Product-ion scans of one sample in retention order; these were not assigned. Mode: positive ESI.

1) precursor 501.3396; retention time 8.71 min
379.165 13
397.170 10
415.184 11
433.188 17
443.333 10
501.338 100

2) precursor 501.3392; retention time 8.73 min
379.160 7
397.173 7
415.178 8
433.196 7
443.333 10
498.321 4
501.337 100

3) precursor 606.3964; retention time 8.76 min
133.086 13
305.244 7
603.382 9
604.381 11
606.394 100

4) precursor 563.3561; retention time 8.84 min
133.084 8
144.080 5
166.089 5
177.116 6
282.277 11
289.169 7
560.841 5
561.393 35
563.357 100

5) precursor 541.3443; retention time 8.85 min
133.087 3
144.076 3
333.187 5
340.319 3
538.839 6
539.326 3
541.344 100

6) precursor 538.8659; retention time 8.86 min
144.077 94
333.192 100

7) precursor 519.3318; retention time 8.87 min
133.090 6
134.088 3
144.077 5
177.111 4
221.139 3
289.164 3
333.187 5
375.181 3
377.219 5
378.207 3
451.171 3
516.830 7
517.367 12
519.332 100

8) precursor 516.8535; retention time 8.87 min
133.087 100
144.077 41
177.112 68
210.116 37
221.140 61
289.169 38
333.188 42
377.213 37
515.351 34

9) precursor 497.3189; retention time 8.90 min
133.089 6
144.075 6
177.112 6
289.162 3
333.190 5
377.207 3
494.310 5
494.813 3
497.319 100

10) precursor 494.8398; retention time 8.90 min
133.089 100
144.076 58
166.089 72
177.114 63
221.141 65
333.190 57
375.199 59
377.215 45
427.206 55

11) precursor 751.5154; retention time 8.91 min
748.443 5
751.513 100

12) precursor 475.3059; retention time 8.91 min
133.089 6
177.114 5
277.101 3
282.281 5
289.160 3
333.189 4
472.276 4
472.791 4
473.342 14
475.306 100

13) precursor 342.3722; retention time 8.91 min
341.265 15
342.266 5
342.372 100

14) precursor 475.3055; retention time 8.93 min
133.087 8
177.112 4
282.278 9
333.186 4
377.211 5
385.256 4
463.253 4
472.299 3
472.799 6
473.291 5
473.343 10
475.306 100

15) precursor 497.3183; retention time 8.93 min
133.087 11
427.214 13
494.305 9
494.811 9
497.316 100

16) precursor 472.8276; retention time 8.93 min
133.088 100
144.075 53
166.090 36
177.116 45
282.281 38
289.165 35
372.234 35
377.218 40

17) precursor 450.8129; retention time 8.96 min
177.114 100
289.164 41
377.215 54

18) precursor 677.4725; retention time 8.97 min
133.088 6
359.195 5
675.405 10
675.754 5
677.477 100

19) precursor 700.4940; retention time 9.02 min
133.089 4
147.103 2
177.113 3
183.213 3
221.142 2
503.301 2
664.934 3
700.495 100

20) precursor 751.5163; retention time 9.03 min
751.517 100

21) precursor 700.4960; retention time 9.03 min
113.132 6
133.086 19
177.113 7
700.498 100

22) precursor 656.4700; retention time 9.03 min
133.085 6
183.212 2
309.297 3
654.425 2
656.470 100

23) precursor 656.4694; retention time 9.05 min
133.086 4
177.112 1
308.301 2
459.278 2
656.471 100

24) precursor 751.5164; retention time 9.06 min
471.229 3
751.513 100

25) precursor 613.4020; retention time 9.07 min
133.086 100
177.114 77
221.139 26
305.155 23
415.255 46
417.266 20
611.396 29

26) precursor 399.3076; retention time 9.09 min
311.294 100
312.298 23
399.307 47

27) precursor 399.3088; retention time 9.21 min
311.295 17
312.297 4
399.308 100

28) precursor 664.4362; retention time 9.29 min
133.089 13
199.094 7
214.158 6
433.250 6
461.269 8
533.324 6
662.419 6
664.434 100

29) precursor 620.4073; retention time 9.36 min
133.087 5
373.220 6
405.223 5
617.390 6
618.399 6
620.410 100

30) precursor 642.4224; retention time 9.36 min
133.086 9
147.102 8
177.114 8
640.398 6
640.740 21
642.421 100

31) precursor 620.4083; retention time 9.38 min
103.077 5
133.088 4
177.116 5
199.097 6
403.237 5
553.349 5
617.405 5
620.412 100

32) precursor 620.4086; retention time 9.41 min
133.088 5
147.102 9
620.410 100

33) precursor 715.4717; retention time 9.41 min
177.113 8
236.161 6
447.269 6
713.451 8
715.474 100

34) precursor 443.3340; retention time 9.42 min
311.294 100
312.297 20
441.324 5
443.335 64

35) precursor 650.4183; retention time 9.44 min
133.088 8
177.109 4
189.149 4
191.128 4
647.454 10
648.442 7
648.478 15
650.422 100

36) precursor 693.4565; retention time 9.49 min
133.088 9
221.163 5
243.173 5
690.450 5
691.498 13
693.459 100

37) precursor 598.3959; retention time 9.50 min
177.112 5
596.717 21
598.396 100

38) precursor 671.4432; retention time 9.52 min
103.075 6
133.084 12
134.088 6
158.093 6
177.111 7
191.123 8
645.426 7
655.492 5
668.910 6
669.402 10
671.442 100

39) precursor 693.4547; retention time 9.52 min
133.087 5
147.100 6
690.105 5
691.491 17
693.456 100

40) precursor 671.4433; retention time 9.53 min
117.089 5
133.085 23
177.113 13
315.183 6
655.496 6
669.410 6
671.443 100

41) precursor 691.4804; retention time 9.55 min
417.246 34
688.498 39
689.444 100
689.487 57
689.766 59

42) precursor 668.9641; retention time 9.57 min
133.087 100
147.102 32
177.114 46
191.131 29
197.235 41
265.187 34
417.243 33
461.268 28

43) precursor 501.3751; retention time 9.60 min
499.358 10
501.375 100

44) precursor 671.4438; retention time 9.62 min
103.080 5
133.087 9
147.100 6
166.088 6
177.114 6
214.155 5
280.192 5
373.226 5
669.433 5
671.442 100

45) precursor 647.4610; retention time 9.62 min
133.085 12
161.121 9
645.414 44
645.471 17
645.745 52
647.468 100

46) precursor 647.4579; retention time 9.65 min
133.088 22
475.286 23
645.408 97
645.745 56
647.464 100

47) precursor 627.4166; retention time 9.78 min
117.095 6
565.351 5
627.417 100

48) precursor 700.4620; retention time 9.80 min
101.059 4
147.102 5
191.130 7
698.782 24
700.464 100

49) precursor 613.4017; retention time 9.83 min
177.115 6
205.146 5
373.217 5
582.366 5
611.402 9
613.400 100

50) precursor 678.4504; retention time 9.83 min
133.085 5
147.102 5
177.113 7
675.416 8
678.449 100

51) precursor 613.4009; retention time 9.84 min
133.092 5
147.103 7
610.626 6
611.403 16
611.894 15
613.402 100

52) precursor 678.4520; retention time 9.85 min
133.084 7
221.166 5
461.269 5
650.446 6
678.453 100

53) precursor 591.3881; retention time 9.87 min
133.085 5
589.430 5
591.389 100

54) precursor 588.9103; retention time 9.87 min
586.713 78
587.045 100
587.384 72

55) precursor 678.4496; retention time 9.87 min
147.099 4
177.113 6
678.451 100

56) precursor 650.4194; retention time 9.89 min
133.087 9
144.079 5
177.115 6
191.127 5
359.199 6
647.467 21
648.469 21
650.421 100

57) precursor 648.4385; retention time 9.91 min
133.086 95
165.097 77
166.090 81
177.111 94
188.100 86
221.144 64
375.194 100

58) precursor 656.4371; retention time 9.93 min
113.135 6
133.090 8
134.090 5
221.163 9
654.749 14
656.439 100

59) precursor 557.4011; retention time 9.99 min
554.357 3
554.883 2
557.402 100

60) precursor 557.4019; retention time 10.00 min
188.099 4
555.386 3
557.402 100

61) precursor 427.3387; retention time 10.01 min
339.324 5
427.339 100

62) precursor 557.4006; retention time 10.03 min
133.087 20
144.078 9
155.182 8
177.116 8
221.144 8
319.132 15
327.206 9
554.878 9
555.390 19
557.400 100

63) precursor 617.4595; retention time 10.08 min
101.062 1
615.394 1
617.460 100

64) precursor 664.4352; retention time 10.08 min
177.115 5
199.093 4
606.386 5
661.479 8
662.485 9
664.437 100

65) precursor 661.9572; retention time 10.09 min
133.087 68
171.174 73
177.113 90
403.230 100
660.066 72

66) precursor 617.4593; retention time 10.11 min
133.086 1
617.460 100

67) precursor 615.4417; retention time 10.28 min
177.109 3
612.414 9
612.917 18
613.417 9
615.444 100

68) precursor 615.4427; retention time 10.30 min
147.102 3
612.406 7
612.918 10
613.426 7
613.917 4
615.443 100

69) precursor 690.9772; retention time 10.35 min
117.090 50
133.090 60
171.174 41
175.136 40
688.789 100
689.126 73
689.434 56

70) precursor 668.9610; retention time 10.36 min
117.092 100
133.086 41
175.137 100
177.113 42
311.296 87

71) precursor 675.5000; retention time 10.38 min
133.082 2
147.102 2
177.114 2
221.137 2
671.944 7
672.448 11
672.942 3
673.427 3
675.500 100

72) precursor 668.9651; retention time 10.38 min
113.134 60
117.092 81
133.089 100
177.115 76
345.300 51
429.277 50
667.416 55

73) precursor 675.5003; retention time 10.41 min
671.947 5
672.441 4
672.954 1
673.445 2
675.502 100

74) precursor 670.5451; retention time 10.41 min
113.132 57
117.091 100
171.178 53
175.134 66
177.108 41
229.218 50
233.181 59
315.173 47

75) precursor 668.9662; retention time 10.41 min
113.133 43
117.090 100
171.176 76
175.133 44
191.128 45
229.217 43
233.173 57

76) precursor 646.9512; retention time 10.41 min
133.086 49
311.294 48
641.378 35
644.755 59
645.087 95
645.422 100

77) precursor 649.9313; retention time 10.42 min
117.091 5
133.089 7
641.359 5
648.417 7
649.932 100

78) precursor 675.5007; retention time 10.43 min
671.947 3
672.450 3
672.948 2
675.501 100

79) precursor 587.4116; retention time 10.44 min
541.406 9
542.418 5
587.412 100

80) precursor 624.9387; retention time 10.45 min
113.132 89
117.093 88
133.087 100

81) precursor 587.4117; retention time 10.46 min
541.406 20
542.407 6
543.416 4
584.383 4
587.412 100

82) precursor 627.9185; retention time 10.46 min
133.087 7
213.113 7
626.072 9
627.920 100

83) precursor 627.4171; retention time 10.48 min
475.292 5
625.736 7
627.418 100

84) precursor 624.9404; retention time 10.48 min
133.085 100

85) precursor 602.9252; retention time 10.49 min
601.416 100

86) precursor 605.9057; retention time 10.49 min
604.400 7
605.907 100

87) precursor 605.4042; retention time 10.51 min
603.435 4
605.406 100

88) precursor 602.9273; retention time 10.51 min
117.093 76
233.174 77
601.065 74
601.422 100

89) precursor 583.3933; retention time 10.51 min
581.373 13
581.713 10
583.394 100

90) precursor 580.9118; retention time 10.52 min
133.085 100
371.233 87
509.294 79

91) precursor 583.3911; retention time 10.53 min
581.380 5
581.709 6
583.391 100

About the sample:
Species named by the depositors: Homo sapiens
Acquired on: maXis
Material: child mattress dust
Health: no asthma
Data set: Mattress Dust
